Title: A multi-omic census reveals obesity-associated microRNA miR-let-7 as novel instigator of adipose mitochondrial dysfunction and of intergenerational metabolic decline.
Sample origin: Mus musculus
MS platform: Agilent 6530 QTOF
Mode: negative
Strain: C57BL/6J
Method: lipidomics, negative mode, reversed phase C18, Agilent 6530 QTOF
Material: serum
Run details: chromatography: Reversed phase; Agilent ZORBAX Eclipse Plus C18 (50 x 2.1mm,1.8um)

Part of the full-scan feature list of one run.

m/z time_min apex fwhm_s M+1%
647.416 3.28 2.1e3 6 46
255.362 3.28 1.8e3 10 -
505.265 3.28 1.6e3 3 -
849.253 3.28 1.2e3 10 -
449.361 3.28 2.2e3 14 -
773.266 3.28 1.6e3 9 -
473.360 3.28 1.2e3 10 -
335.033 3.28 1.1e3 19 -
223.139 3.29 1.2e3 5 -
632.452 3.31 2.4e3 3 55
179.056 3.31 1.4e3 16 -
195.082 3.31 1.3e3 5 -
441.251 3.31 1.2e3 10 -
632.456 3.32 2.8e3 8 48
849.535 3.32 1.3e3 4 57
311.170 3.32 1.3e3 33 -
421.160 3.33 2.8e3 4 -
437.267 3.33 1.5e3 5 -
202.034 3.33 1.2e3 14 -
536.386 3.34 2.0e3 6 -
101.002 3.34 1.9e3 36 -
537.383 3.34 1.5e3 6 -
423.148 3.34 1.3e3 5 -
297.083 3.34 1.1e3 10 -
300.008 3.34 1.1e3 7 -
544.384 3.35 2.8e3 5 35
233.026 3.35 1.5e3 3 -
225.011 3.35 1.4e3 8 -
456.995 3.35 1.2e3 19 -
309.176 3.36 2.6e3 10 -
790.564 3.36 2.2e3 5 -
731.472 3.36 1.5e3 8 -
283.034 3.36 1.3e3 6 -
373.012 3.36 1.3e3 13 -
584.427 3.36 1.2e3 11 -
490.277 3.36 1.1e3 7 -
305.238 3.37 2.3e3 2 -
421.156 3.37 2.6e3 26 -
583.376 3.37 1.1e3 6 -
642.437 3.38 3.1e3 6 46
